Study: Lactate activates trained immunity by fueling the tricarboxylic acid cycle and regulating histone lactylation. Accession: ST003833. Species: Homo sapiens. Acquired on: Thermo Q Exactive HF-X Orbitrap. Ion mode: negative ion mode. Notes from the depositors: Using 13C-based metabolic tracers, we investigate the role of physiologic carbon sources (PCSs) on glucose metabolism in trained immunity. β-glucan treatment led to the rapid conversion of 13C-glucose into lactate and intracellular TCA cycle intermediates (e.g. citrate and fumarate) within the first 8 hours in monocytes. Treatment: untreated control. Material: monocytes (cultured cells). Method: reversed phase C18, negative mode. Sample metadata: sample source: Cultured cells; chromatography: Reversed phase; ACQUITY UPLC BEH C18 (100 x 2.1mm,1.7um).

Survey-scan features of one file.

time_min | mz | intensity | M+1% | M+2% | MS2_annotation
0.55 | 418.111 | 4.9e4 | 19 | - |
0.56 | 441.065 | 1.3e5 | 15 | 8 |
0.56 | 422.088 | 3.2e4 | 14 | 5 |
0.57 | 475.062 | 1.1e5 | - | - |
0.57 | 497.066 | 2.5e4 | 38 | - |
0.57 | 399.011 | 6.3e5 | 8 | 3 | C8H17O14P2-
0.57 | 511.020 | 5.4e4 | 11 | 4 |
0.58 | 453.005 | 3.2e4 | 10 | 10 |
0.58 | 433.984 | 2.6e4 | - | - |
0.59 | 396.038 | 6.9e4 | - | - |
0.59 | 417.012 | 2.7e4 | - | - |
0.59 | 393.045 | 2.5e4 | 11 | - |
0.59 | 505.037 | 2.1e4 | - | - |
0.61 | 462.068 | 4.2e5 | 16 | - | C14H18N5O11P [M-H]-
0.61 | 519.053 | 4.0e5 | - | - |
0.61 | 445.016 | 2.6e5 | 11 | 3 |
0.61 | 579.075 | 7.5e4 | - | - |
0.61 | 629.138 | 7.2e4 | - | - |
0.61 | 475.027 | 7.2e4 | - | - |
0.61 | 431.054 | 5.6e4 | - | - |
0.61 | 596.048 | 3.5e4 | - | - |
0.61 | 456.023 | 2.4e4 | - | - |
0.61 | 611.148 | 2.4e6 | - | - |
0.61 | 425.081 | 2.7e5 | - | - |
0.61 | 489.043 | 2.4e5 | - | - |
0.61 | 565.050 | 1.3e5 | - | - |
0.61 | 417.021 | 6.4e4 | - | - |
0.61 | 560.082 | 3.6e4 | - | - |
0.61 | 454.979 | 2.2e4 | - | - |
0.63 | 505.989 | 4.1e5 | - | - |
0.63 | 406.020 | 3.1e5 | - | - |
0.63 | 564.999 | 3.0e5 | - | - |
0.63 | 414.048 | 1.5e5 | - | - |
0.63 | 411.076 | 2.9e4 | - | - |
0.67 | 419.023 | 2.4e5 | 9 | 8 |
0.67 | 403.048 | 2.4e5 | 11 | - |
0.67 | 506.915 | 1.1e5 | - | - |
0.67 | 490.941 | 6.8e4 | - | - |
0.67 | 522.889 | 6.7e4 | - | - |
0.67 | 527.970 | 6.1e4 | - | - |
